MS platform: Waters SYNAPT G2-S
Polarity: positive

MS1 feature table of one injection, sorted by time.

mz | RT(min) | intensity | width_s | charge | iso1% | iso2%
346.101 | 0.15 | 5.2e2 | 3 | - | - | -
762.142 | 0.16 | 6.8e2 | 1 | - | - | -
240.214 | 0.16 | 4.6e2 | 2 | - | - | -
948.201 | 0.17 | 4.9e2 | 2 | - | - | -
1057.213 | 0.17 | 7.3e2 | 2 | - | - | -
348.293 | 0.18 | 6.6e2 | 2 | - | - | -
111.082 | 0.19 | 4.4e2 | 9 | - | - | -
346.280 | 0.20 | 5.0e2 | 2 | - | - | -
1131.222 | 0.21 | 5.3e2 | 6 | - | - | -
947.199 | 0.26 | 6.6e2 | 7 | - | - | -
873.185 | 0.26 | 6.1e2 | 7 | 1 | 77 | -
949.192 | 0.26 | 4.4e2 | 7 | - | - | -
538.113 | 0.31 | 7.1e2 | 9 | - | - | -
388.354 | 0.33 | 4.3e2 | 10 | - | - | -
984.176 | 0.35 | 6.2e2 | 4 | - | - | -
307.101 | 0.35 | 5.1e2 | 5 | - | - | -
157.998 | 0.35 | 4.4e2 | 28 | - | - | -
836.154 | 0.37 | 6.9e2 | 4 | - | - | -
570.551 | 0.37 | 5.6e2 | 3 | - | - | -
614.124 | 0.38 | 6.7e2 | 14 | - | - | -
613.120 | 0.42 | 6.9e2 | 4 | 1 | 60 | -
324.707 | 0.42 | 4.7e2 | 10 | - | - | -
346.101 | 0.42 | 4.7e2 | 8 | - | - | -
910.174 | 0.42 | 8.4e2 | 9 | - | - | -
1058.194 | 0.43 | 7.8e2 | 18 | - | - | -
460.437 | 0.43 | 7.2e2 | 6 | - | - | -
537.123 | 0.43 | 6.8e2 | 7 | - | - | -
1057.215 | 0.43 | 5.0e2 | 10 | - | - | -
984.187 | 0.49 | 8.5e2 | 12 | - | - | -
836.163 | 0.49 | 8.3e2 | 21 | - | - | -
182.065 | 0.49 | 5.9e2 | 11 | - | - | -
488.464 | 0.49 | 4.5e2 | 14 | - | - | -
538.111 | 0.53 | 5.2e2 | 10 | - | - | -
280.071 | 0.54 | 5.0e2 | 25 | - | - | -
836.151 | 0.54 | 4.2e2 | 4 | - | - | -
332.934 | 0.58 | 4.7e2 | 4 | - | - | -
429.048 | 0.59 | 7.2e2 | 1 | - | - | -
710.142 | 0.59 | 7.5e2 | 10 | 1 | 36 | -
332.869 | 0.59 | 4.3e2 | 3 | - | - | -
340.990 | 0.63 | 5.1e2 | 4 | - | - | -
